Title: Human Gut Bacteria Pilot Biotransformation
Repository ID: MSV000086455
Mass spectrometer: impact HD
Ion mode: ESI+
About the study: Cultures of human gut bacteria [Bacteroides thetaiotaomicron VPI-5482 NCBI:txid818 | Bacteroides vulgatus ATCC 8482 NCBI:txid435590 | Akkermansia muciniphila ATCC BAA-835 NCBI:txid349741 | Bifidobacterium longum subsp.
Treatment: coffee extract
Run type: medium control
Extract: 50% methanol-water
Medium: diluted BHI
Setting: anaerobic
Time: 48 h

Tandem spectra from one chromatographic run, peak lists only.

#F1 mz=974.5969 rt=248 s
idx;Product m/z;height
1;974.5991;100
2;709.4347;7
3;383.2177;5
4;539.3239;5
5;229.1326;4
6;971.5591;4
7;972.5695;4
8;521.3065;4
9;620.3830;4
10;338.1952;4

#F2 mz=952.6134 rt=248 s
idx;Product m/z;height
1;949.5812;100
2;950.5855;71
3;619.3792;20
4;437.2703;15
5;338.1930;13
6;520.3083;13
7;708.4264;11
8;630.4213;10
9;637.4001;7
10;620.3843;7

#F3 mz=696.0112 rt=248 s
idx;Product m/z;height
1;428.2069;100
2;331.1440;41
3;429.2067;29
4;323.1569;25
5;120.0383;25
6;694.3441;24
7;380.1595;22
8;296.1407;21
9;229.1272;19
10;694.3790;19

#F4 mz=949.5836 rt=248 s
idx;Product m/z;height
1;949.5848;100
2;630.4224;8
3;619.3793;8
4;437.2681;6
5;338.1950;6
6;708.4364;5
7;520.3095;5
8;263.1541;5
9;406.2599;4
10;320.1473;4

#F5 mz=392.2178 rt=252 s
idx;Product m/z;height
1;113.0134;100
2;129.0604;16
3;110.0251;12
4;86.0418;9
5;253.1438;8
6;70.0065;8
7;120.0345;7
8;157.0713;6
9;287.1951;6
10;84.0269;5

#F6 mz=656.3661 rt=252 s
idx;Product m/z;height
1;229.1300;100
2;281.1315;60
3;230.1343;16
4;70.0068;10
5;184.0739;9
6;244.1048;9
7;282.1317;8
8;245.1002;8
9;110.0244;7
10;217.1050;7

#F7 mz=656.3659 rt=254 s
idx;Product m/z;height
1;229.1289;100
2;281.1294;36
3;70.0068;16
4;230.1319;11
5;244.1055;8
6;245.1093;7
7;282.1338;7
8;183.1170;7
9;217.1080;5
10;120.0364;5

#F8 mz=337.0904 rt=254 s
idx;Product m/z;height
1;110.0244;100
2;244.1429;23
3;84.0269;22
4;129.0614;21
5;70.0057;17
6;147.0740;15
7;120.0367;15
8;199.0565;13
9;130.0449;11
10;337.0897;10

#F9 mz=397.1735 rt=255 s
idx;Product m/z;height
1;397.1722;100
2;129.0599;12
3;110.0252;11
4;84.0276;8
5;120.0365;8
6;136.0337;6
7;70.0070;6
8;86.0431;5
9;244.1499;4
10;116.0236;4

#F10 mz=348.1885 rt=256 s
idx;Product m/z;height
1;113.0132;100
2;120.0341;17
3;110.0253;16
4;129.0607;15
5;114.0171;13
6;84.0283;13
7;145.0624;9
8;235.1008;8
9;298.2062;8
10;240.0901;8

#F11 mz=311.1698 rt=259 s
idx;Product m/z;height
1;209.0889;100
2;153.0184;22
3;237.0881;18
4;191.0760;18
5;110.9966;11
6;210.0914;11
7;181.0890;6
8;125.0177;6
9;149.0195;4
10;110.0241;4

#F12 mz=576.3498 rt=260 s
idx;Product m/z;height
1;223.1285;100
2;251.1269;77
3;211.1168;52
4;183.1169;48
5;110.0248;46
6;326.1930;34
7;129.0575;23
8;116.0238;21
9;224.1297;20
10;576.3557;20

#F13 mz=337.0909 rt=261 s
idx;Product m/z;height
1;110.0235;100
2;244.1423;27
3;129.0604;26
4;147.0741;23
5;70.0070;22
6;130.0434;21
7;215.9605;21
8;337.0923;21
9;84.0271;19
10;335.2054;18

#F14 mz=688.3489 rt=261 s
idx;Product m/z;height
1;335.1371;100
2;363.1341;89
3;183.1167;80
4;211.1176;59
5;229.1290;32
6;277.1318;32
7;326.1897;31
8;686.3983;27
9;116.0262;27
10;268.0518;26

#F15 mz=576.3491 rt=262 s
idx;Product m/z;height
1;223.1287;100
2;211.1165;66
3;183.1177;66
4;251.1277;59
5;326.1948;38
6;110.0242;28
7;178.1015;25
8;86.0425;25
9;229.1295;21
10;120.0371;18

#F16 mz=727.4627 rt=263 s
idx;Product m/z;height
1;412.2359;100
2;483.2758;72
3;394.2240;64
4;313.1602;53
5;295.1468;22
6;413.2390;20
7;484.2793;19
8;395.2257;18
9;72.0231;15
10;384.2390;12

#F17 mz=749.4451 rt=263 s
idx;Product m/z;height
1;749.4458;100
2;636.3586;15
3;637.3597;5
4;413.2378;3
5;483.2777;2
6;414.2391;2
7;484.2769;2
8;523.2717;2
9;235.1220;2
10;314.1600;2

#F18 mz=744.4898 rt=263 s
idx;Product m/z;height
1;483.2762;100
2;412.2352;95
3;394.2224;57
4;313.1601;41
5;484.2794;33
6;413.2379;24
7;295.1455;15
8;596.3627;14
9;636.3552;12
10;395.2269;12

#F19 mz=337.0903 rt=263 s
idx;Product m/z;height
1;110.0245;100
2;244.1434;37
3;84.0263;29
4;337.0941;26
5;129.0602;25
6;147.0743;24
7;120.0363;22
8;70.0071;21
9;130.0436;20
10;139.0847;19

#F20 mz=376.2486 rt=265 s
idx;Product m/z;height
1;376.2486;100
2;302.1692;28
3;292.1837;27
4;209.1001;15
5;293.1699;14
6;275.1560;9
7;218.1020;7
8;303.1729;5
9;208.1158;5
10;358.2356;3

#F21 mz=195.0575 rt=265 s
idx;Product m/z;height
1;138.0256;100
2;195.0574;26
3;110.0241;22
4;122.9988;11
5;139.0280;8
6;83.0061;5
7;151.0245;4
8;150.9315;3
9;108.9921;2
10;132.9162;2

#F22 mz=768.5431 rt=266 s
idx;Product m/z;height
1;398.2316;100
2;376.2483;90
3;377.2512;22
4;394.2604;8
5;399.2346;6
6;393.2764;5
7;378.2550;3
8;395.2619;2

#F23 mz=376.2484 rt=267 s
idx;Product m/z;height
1;376.2483;100
2;292.1837;33
3;302.1693;30
4;209.1001;18
5;293.1687;17
6;275.1548;11
7;218.1015;7
8;303.1727;6
9;208.1165;6
10;358.2369;3

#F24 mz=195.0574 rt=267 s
idx;Product m/z;height
1;138.0258;100
2;195.0579;32
3;110.0242;25
4;122.9987;17
5;83.0057;6
6;139.0275;5
7;132.9168;4
8;150.9309;3
9;108.9921;3
10;136.0096;2

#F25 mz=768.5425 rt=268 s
idx;Product m/z;height
1;398.2312;100
2;376.2484;52
3;377.2512;17
4;399.2350;7
5;394.2609;5
6;120.0368;2
7;393.2766;2
8;378.2546;1
9;395.2614;1
10;341.1698;1

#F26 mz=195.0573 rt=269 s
idx;Product m/z;height
1;138.0255;100
2;195.0574;33
3;110.0241;28
4;122.9997;13
5;139.0286;8
6;83.0068;5
7;150.9319;4
8;108.9920;4
9;111.0098;3
10;132.9169;3

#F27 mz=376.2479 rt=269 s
idx;Product m/z;height
1;376.2487;100
2;302.1691;28
3;292.1843;27
4;209.1007;16
5;293.1712;12
6;275.1553;8
7;218.1006;5
8;208.1166;5
9;358.2344;4
10;303.1725;3

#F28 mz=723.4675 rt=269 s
idx;Product m/z;height
1;325.1974;100
2;438.2898;61
3;398.2300;47
4;173.0586;47
5;86.0429;44
6;297.2005;18
7;439.2917;18
8;399.2400;15
9;326.1999;15
10;551.3760;12

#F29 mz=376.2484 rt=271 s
idx;Product m/z;height
1;376.2484;100
2;302.1678;33
3;292.1841;30
4;209.1012;19
5;293.1675;17
6;275.1558;11
7;218.1022;8
8;208.1146;6
9;303.1725;6
10;294.1700;4

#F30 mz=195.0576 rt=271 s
idx;Product m/z;height
1;138.0256;100
2;195.0570;29
3;110.0242;23
4;122.9990;15
5;83.0063;9
6;150.9308;6
7;139.0270;5
8;132.9156;4
9;90.8969;3
10;108.9943;2

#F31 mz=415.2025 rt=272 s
idx;Product m/z;height
1;119.0410;100
2;135.0396;17
3;120.0438;12
4;107.0376;11
5;91.0030;4
6;133.0238;2
7;371.1997;2
8;117.0238;1
9;136.0423;1
10;105.0207;1

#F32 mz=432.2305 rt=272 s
idx;Product m/z;height
1;119.0408;100
2;135.0391;78
3;107.0382;27
4;120.0447;9
5;136.0423;8
6;110.9976;5
7;129.0122;5
8;147.0266;4
9;84.9743;4
10;133.0226;4

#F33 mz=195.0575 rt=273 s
idx;Product m/z;height
1;138.0255;100
2;195.0576;27
3;110.0247;24
4;122.9995;9
5;83.0057;8
6;108.9931;5
7;139.0288;5
8;150.9307;3
9;68.9867;3
10;132.9173;2

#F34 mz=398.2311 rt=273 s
idx;Product m/z;height
1;398.2311;100
2;196.1776;7
3;120.0354;6
4;110.0265;6
5;396.2074;6
6;166.1254;5
7;116.0251;5
8;86.0429;5
9;355.2301;4
10;70.0078;4

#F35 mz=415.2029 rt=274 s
idx;Product m/z;height
1;119.0408;100
2;135.0386;14
3;120.0442;10
4;107.0365;9
5;136.0396;4
6;110.0248;3
7;110.9976;3
8;68.9756;3
9;371.1974;2
10;91.0018;2

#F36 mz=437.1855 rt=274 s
idx;Product m/z;height
1;437.1866;100
2;105.0216;9
3;121.0209;6
4;409.1506;5
5;303.1095;4
6;70.0076;4
7;391.1376;4
8;86.0437;4
9;435.1862;3
10;209.0854;3

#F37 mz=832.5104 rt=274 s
idx;Product m/z;height
1;133.0439;100
2;269.1327;98
3;105.0218;92
4;225.1012;56
5;89.0073;50
6;177.0789;47
7;832.5143;46
8;270.1354;24
9;165.0544;24
10;121.0199;21

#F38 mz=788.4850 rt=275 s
idx;Product m/z;height
1;133.0445;100
2;105.0210;99
3;269.1348;78
4;225.1020;54
5;788.4847;53
6;177.0810;45
7;121.0204;42
8;89.0074;30
9;437.1889;25
10;147.0411;22

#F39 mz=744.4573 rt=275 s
idx;Product m/z;height
1;133.0445;100
2;121.0201;87
3;105.0217;81
4;177.0798;64
5;269.1341;61
6;89.0074;40
7;225.1004;32
8;744.4595;28
9;147.0412;25
10;437.1880;21

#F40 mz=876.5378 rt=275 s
idx;Product m/z;height
1;133.0444;100
2;876.5388;59
3;105.0222;53
4;269.1337;53
5;121.0203;44
6;177.0788;39
7;89.0070;38
8;225.0989;28
9;270.1355;25
10;221.1130;21

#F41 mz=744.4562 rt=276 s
idx;Product m/z;height
1;121.0204;100
2;133.0445;92
3;105.0217;89
4;269.1320;56
5;89.0073;47
6;177.0799;39
7;147.0413;30
8;744.4531;26
9;225.1013;25
10;131.0429;21

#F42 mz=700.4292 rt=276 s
idx;Product m/z;height
1;121.0203;100
2;105.0215;83
3;133.0443;79
4;269.1336;46
5;89.0071;40
6;177.0788;40
7;147.0415;25
8;389.1974;22
9;700.4260;20
10;136.0349;20

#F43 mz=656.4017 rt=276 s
idx;Product m/z;height
1;105.0219;100
2;121.0202;98
3;133.0441;53
4;89.0068;52
5;269.1334;38
6;147.0411;30
7;177.0791;29
8;225.1025;25
9;343.1172;24
10;223.0848;20

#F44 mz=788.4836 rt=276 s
idx;Product m/z;height
1;133.0443;100
2;121.0207;98
3;105.0218;81
4;269.1334;60
5;89.0075;51
6;177.0796;47
7;788.4852;41
8;147.0423;28
9;225.1014;26
10;165.0549;18

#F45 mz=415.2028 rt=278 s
idx;Product m/z;height
1;119.0411;100
2;135.0390;22
3;210.1941;22
4;154.1219;18
5;107.0378;14
6;120.0454;12
7;299.2141;11
8;211.1967;10
9;110.0251;8
10;91.0022;6

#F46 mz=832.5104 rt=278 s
idx;Product m/z;height
1;105.0219;100
2;121.0198;91
3;133.0445;75
4;269.1331;50
5;177.0795;46
6;225.1010;37
7;832.5102;35
8;437.1824;35
9;89.0075;31
10;165.0569;26

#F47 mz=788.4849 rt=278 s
idx;Product m/z;height
1;105.0227;100
2;133.0442;83
3;121.0207;81
4;89.0067;50
5;269.1325;50
6;177.0788;38
7;788.4830;33
8;225.1018;33
9;131.0437;17
10;221.1133;14

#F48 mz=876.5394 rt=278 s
idx;Product m/z;height
1;133.0446;100
2;269.1349;66
3;105.0216;65
4;121.0196;58
5;89.0066;56
6;177.0788;44
7;225.0997;42
8;876.5331;41
9;313.1630;27
10;149.0580;21

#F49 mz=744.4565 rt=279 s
idx;Product m/z;height
1;105.0216;100
2;121.0204;76
3;269.1331;55
4;133.0444;52
5;89.0074;41
6;225.1031;38
7;727.4244;34
8;744.4628;30
9;177.0771;28
10;223.0841;23

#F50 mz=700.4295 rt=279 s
idx;Product m/z;height
1;121.0199;100
2;105.0217;89
3;133.0449;64
4;225.1019;47
5;136.0349;43
6;269.1339;37
7;389.1986;34
8;177.0804;33
9;343.1155;33
10;460.2440;31

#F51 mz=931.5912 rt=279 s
idx;Product m/z;height
1;931.5905;100
2;377.1709;7
3;666.4247;6
4;325.1959;5
5;577.3746;5
6;478.3050;5
7;438.2865;5
8;182.0855;4
9;378.1759;4
10;395.2625;3

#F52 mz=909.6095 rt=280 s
idx;Product m/z;height
1;576.3743;100
2;665.4244;78
3;477.3025;77
4;394.2607;76
5;295.1843;72
6;495.3144;57
7;182.0854;41
8;666.4319;37
9;577.3793;37
10;594.3878;34

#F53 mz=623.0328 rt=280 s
idx;Product m/z;height
1;623.0324;100
2;540.0028;88
3;477.9831;28
4;558.0142;28
5;475.9918;16
6;393.9611;13
7;415.9625;13
8;413.9661;12
9;455.9810;12
10;541.0060;9

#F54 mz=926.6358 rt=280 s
idx;Product m/z;height
1;665.4249;100
2;377.1710;99
3;576.3760;93
4;477.3006;73
5;438.2901;54
6;394.2590;52
7;495.3147;46
8;594.3847;41
9;295.1828;41
10;325.1974;39

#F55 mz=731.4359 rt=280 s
idx;Product m/z;height
1;731.4351;100
2;618.3545;20
3;437.1853;10
4;619.3528;4
5;505.2629;4
6;337.0928;4
7;572.3382;4
8;728.4066;4
9;226.0916;3
10;195.0821;3

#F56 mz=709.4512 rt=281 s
idx;Product m/z;height
1;706.3882;100
2;394.2211;88
3;295.1445;41
4;707.3889;38
5;465.2581;25
6;437.1869;20
7;395.2242;14
8;157.0931;14
9;185.0963;11
10;705.3850;9

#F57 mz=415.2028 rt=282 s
idx;Product m/z;height
1;119.0407;100
2;135.0390;16
3;107.0370;15
4;120.0436;12
5;210.1922;7
6;133.0254;7
7;91.0023;6
8;256.1105;3
9;136.0375;3
10;84.0265;3

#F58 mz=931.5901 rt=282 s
idx;Product m/z;height
1;931.5932;100
2;377.1701;10
3;325.1956;5
4;577.3801;5
5;666.4282;5
6;438.2891;4
7;378.1709;4
8;478.3059;4
9;439.2949;3
10;818.5021;3

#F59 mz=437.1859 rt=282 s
idx;Product m/z;height
1;437.1866;100
2;408.2781;46
3;150.0881;32
4;263.1889;27
5;391.1409;19
6;303.1042;18
7;110.0255;15
8;357.1338;13
9;291.1903;13
10;178.0876;9

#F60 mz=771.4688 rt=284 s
idx;Product m/z;height
1;320.1447;100
2;339.2133;22
3;321.1475;19
4;155.0448;16
5;86.0435;10
6;223.0800;8
7;433.2409;6
8;70.0078;5
9;340.2148;4
10;357.1359;3

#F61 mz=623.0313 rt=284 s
idx;Product m/z;height
1;623.0326;100
2;540.0024;79
3;477.9834;24
4;558.0143;21
5;455.9821;17
6;393.9616;15
7;475.9888;14
8;413.9668;9
9;415.9621;9
10;331.9396;9

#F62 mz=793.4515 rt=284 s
idx;Product m/z;height
1;793.4508;100
2;646.3759;16
3;320.1474;6
4;229.1306;4
5;321.1478;4
6;437.1813;4
7;647.3781;3
8;791.4883;3
9;86.0419;2
10;357.1396;2

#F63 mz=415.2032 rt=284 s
idx;Product m/z;height
1;119.0406;100
2;133.0223;21
3;135.0394;21
4;107.0384;12
5;120.0420;8
6;91.0011;7
7;357.1360;5
8;84.0284;4
9;136.0408;4
10;113.0134;4

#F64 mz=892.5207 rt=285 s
idx;Product m/z;height
1;892.5222;100
2;745.4525;8
3;746.4528;3
4;320.1464;3
5;439.2927;2
6;321.1477;2
7;325.1923;2
8;438.2901;2
9;552.3768;1
10;477.3069;1

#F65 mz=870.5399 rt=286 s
idx;Product m/z;height
1;438.2882;100
2;320.1447;91
3;325.1973;84
4;439.2914;26
5;551.3781;23
6;86.0432;23
7;326.1985;16
8;321.1493;16
9;155.0443;12
10;433.2369;12

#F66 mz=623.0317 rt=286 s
idx;Product m/z;height
1;623.0321;100
2;540.0025;92
3;477.9830;37
4;558.0142;30
5;475.9876;18
6;455.9804;17
7;393.9580;16
8;413.9684;11
9;415.9646;10
10;331.9401;10

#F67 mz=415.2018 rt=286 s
idx;Product m/z;height
1;119.0408;100
2;133.0232;79
3;396.2155;26
4;135.0374;14
5;110.0235;14
6;107.0366;11
7;120.0413;11
8;357.1339;11
9;335.1422;6
10;117.0237;6

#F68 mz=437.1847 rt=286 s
idx;Product m/z;height
1;437.1849;100
2;357.1328;62
3;120.0363;18
4;86.0421;13
5;358.1380;11
6;70.0061;10
7;320.1464;8
8;140.0355;7
9;280.1226;6
10;129.0576;6

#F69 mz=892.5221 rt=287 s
idx;Product m/z;height
1;892.5215;100
2;745.4515;9
3;746.4499;3
4;320.1447;3
5;325.1965;3
6;439.2914;3
7;438.2881;3
8;321.1485;2
9;326.2003;1
10;86.0422;1

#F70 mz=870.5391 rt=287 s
idx;Product m/z;height
1;320.1448;100
2;438.2893;89
3;325.1971;89
4;439.2918;23
5;551.3770;21
6;86.0431;20
7;321.1480;16
8;326.1988;14
9;155.0449;10
10;433.2389;9

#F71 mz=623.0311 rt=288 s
idx;Product m/z;height
1;623.0314;100
2;540.0021;88
3;558.0113;34
4;477.9850;33
5;475.9862;18
6;455.9810;16
7;393.9612;15
8;415.9610;14
9;413.9680;11
10;541.0056;9

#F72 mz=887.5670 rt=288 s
idx;Product m/z;height
1;320.1445;100
2;438.2896;73
3;325.1965;61
4;551.3771;28
5;439.2913;23
6;745.4542;17
7;321.1474;16
8;326.2014;15
9;155.0439;10
10;383.2163;9

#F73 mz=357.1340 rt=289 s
idx;Product m/z;height
1;357.1360;100
2;110.0246;12
3;163.0026;12
4;84.0256;6
5;163.0405;6
6;274.9567;6
7;147.0872;6
8;189.0987;6
9;98.9249;5
10;248.1378;5

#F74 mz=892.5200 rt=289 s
idx;Product m/z;height
1;892.5229;100
2;320.1422;9
3;745.4489;7
4;383.2190;5
5;746.4558;5
6;461.3060;4
7;321.1486;4
8;348.2107;4
9;235.1210;3
10;325.1982;3

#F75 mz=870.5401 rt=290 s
idx;Product m/z;height
1;320.1450;100
2;438.2886;97
3;325.1963;81
4;551.3790;23
5;321.1487;20
6;439.2874;19
7;86.0442;19
8;326.1983;13
9;433.2364;13
10;155.0444;13

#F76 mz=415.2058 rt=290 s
idx;Product m/z;height
1;119.0402;100
2;133.0232;45
3;135.0396;30
4;357.1344;23
5;107.0375;15
6;396.2185;14
7;120.0407;13
8;110.0240;9
9;397.2144;7
10;183.1189;7

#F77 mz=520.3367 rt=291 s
idx;Product m/z;height
1;184.0412;100
2;104.0588;21
3;520.3382;15
4;185.0439;7
5;124.9566;7
6;86.0443;6
7;502.3231;6
8;357.1347;5
9;437.1849;3
10;258.0881;2

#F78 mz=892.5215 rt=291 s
idx;Product m/z;height
1;892.5225;100
2;320.1446;17
3;745.4519;8
4;235.1172;6
5;348.2143;5
6;383.2204;4
7;461.3009;4
8;746.4481;4
9;439.2951;3
10;577.3933;2

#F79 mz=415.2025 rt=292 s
idx;Product m/z;height
1;119.0406;100
2;135.0406;24
3;357.1357;20
4;133.0227;19
5;396.2105;18
6;107.0371;11
7;110.0241;9
8;86.0420;8
9;91.0019;8
10;120.0419;7

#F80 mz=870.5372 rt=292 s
idx;Product m/z;height
1;438.2874;100
2;320.1452;85
3;325.1971;75
4;86.0438;31
5;439.2959;26
6;321.1510;21
7;551.3785;19
8;433.2402;19
9;297.2041;16
10;326.2014;15

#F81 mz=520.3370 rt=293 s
idx;Product m/z;height
1;184.0419;100
2;357.1354;34
3;520.3412;13
4;104.0594;11
5;86.0425;8
6;185.0456;8
7;358.1362;6
8;195.0577;6
9;337.0910;5
10;337.2602;5

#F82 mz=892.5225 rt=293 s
idx;Product m/z;height
1;892.5241;100
2;383.2174;29
3;477.2996;14
4;320.1479;12
5;295.1871;11
6;321.1421;8
7;461.3041;8
8;182.0880;8
9;235.1168;7
10;348.2232;7

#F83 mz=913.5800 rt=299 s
idx;Product m/z;height
1;913.5789;100
2;478.3040;11
3;479.3514;9
4;320.1449;9
5;253.1703;9
6;366.2605;9
7;295.1843;8
8;296.1862;7
9;182.0871;7
10;477.3011;7

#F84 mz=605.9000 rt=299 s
idx;Product m/z;height
1;133.0449;100
2;177.0786;75
3;89.0076;49
4;221.1163;32
5;371.1507;27
6;337.0907;26
7;79.9978;17
8;188.0707;17
9;104.0597;16
10;176.0360;15

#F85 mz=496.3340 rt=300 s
idx;Product m/z;height
1;184.0412;100
2;104.0586;22
3;496.3340;16
4;124.9563;8
5;86.0441;7
6;185.0448;7
7;89.0075;7
8;177.0782;5
9;313.2591;5
10;133.0443;4

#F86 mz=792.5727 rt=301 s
idx;Product m/z;height
1;133.0437;100
2;177.0789;71
3;89.0075;50
4;792.5719;43
5;221.1109;15
6;371.1503;15
7;141.1252;15
8;775.5477;14
9;117.0468;14
10;635.3884;12

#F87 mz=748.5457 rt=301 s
idx;Product m/z;height
1;133.0450;100
2;177.0794;46
3;89.0078;39
4;748.5468;31
5;371.1522;20
6;141.1264;14
7;591.3564;10
8;221.1128;9
9;731.5231;8
10;273.2216;8

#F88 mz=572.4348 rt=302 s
idx;Product m/z;height
1;133.0444;100
2;89.0070;50
3;177.0791;32
4;415.2443;20
5;371.1531;13
6;211.1172;11
7;141.1241;9
8;555.4102;8
9;223.1297;8
10;251.1281;7

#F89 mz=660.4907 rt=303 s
idx;Product m/z;height
1;133.0441;100
2;89.0078;48
3;177.0783;24
4;371.1481;23
5;660.4917;22
6;273.2229;11
7;503.3053;11
8;141.1236;11
9;221.1104;9
10;504.3026;9

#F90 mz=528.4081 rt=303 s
idx;Product m/z;height
1;133.0444;100
2;89.0073;74
3;177.0784;44
4;371.1504;18
5;371.2161;17
6;479.1727;16
7;221.1124;15
8;327.1844;11
9;372.2153;11
10;229.1306;11

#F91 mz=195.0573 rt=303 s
idx;Product m/z;height
1;138.0264;100
2;195.0578;29
3;110.0243;15
4;123.0000;11
5;83.0064;8
6;139.0300;4
7;108.9921;4
8;111.0270;2
9;150.9343;2
10;98.0128;2

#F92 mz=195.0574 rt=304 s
idx;Product m/z;height
1;138.0257;100
2;195.0577;25
3;110.0247;21
4;122.9996;13
5;83.0065;8
6;139.0287;7
7;150.9281;3
8;108.9938;2
9;135.0258;2
10;132.9120;2

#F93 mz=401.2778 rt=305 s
idx;Product m/z;height
1;401.2751;100
2;296.2776;48
3;133.0225;19
4;297.2820;12
5;399.3011;10
6;176.0362;5
7;399.2331;5

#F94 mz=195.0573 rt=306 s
idx;Product m/z;height
1;138.0256;100
2;195.0580;26
3;110.0242;22
4;122.9982;13
5;139.0281;9
6;108.9938;6
7;83.0051;5
8;150.9303;2
9;68.9864;2
10;132.9210;2

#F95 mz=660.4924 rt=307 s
idx;Product m/z;height
1;658.3637;100
2;658.8647;72
3;105.0222;15
4;89.0080;13
5;371.1514;13
6;133.0436;12
7;147.0435;5
8;658.7992;4
9;503.3028;4
10;177.0763;4

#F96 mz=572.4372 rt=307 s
idx;Product m/z;height
1;570.3113;100
2;570.8120;77
3;89.0080;19
4;133.0470;19
5;371.1498;13
6;105.0222;13
7;211.1153;12
8;251.1237;11
9;110.0240;10
10;177.0775;9

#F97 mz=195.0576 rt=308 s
idx;Product m/z;height
1;138.0259;100
2;195.0574;30
3;110.0243;20
4;122.9994;10
5;83.0063;9
6;150.9319;4
7;139.0269;3
8;132.9172;2
9;111.0255;2
10;108.9923;2

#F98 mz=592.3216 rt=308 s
idx;Product m/z;height
1;592.3220;100
2;105.0217;34
3;225.0978;5
4;133.0448;4
5;106.0258;4
6;147.0410;3
7;177.0784;3
8;144.0380;3
9;149.0585;3
10;89.0070;3

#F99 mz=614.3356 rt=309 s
idx;Product m/z;height
1;614.3361;100
2;105.0216;30
3;133.0442;7
4;225.1007;6
5;144.0394;4
6;371.1512;3
7;147.0406;3
8;106.0247;3
9;177.0798;2
10;89.0065;2

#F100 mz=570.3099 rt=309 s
idx;Product m/z;height
1;570.3077;100
2;105.0215;33
3;89.0070;6
4;225.0986;4
5;133.0428;4
6;147.0418;3
7;106.0250;3
8;226.0947;3
9;230.0908;3
10;144.0370;3
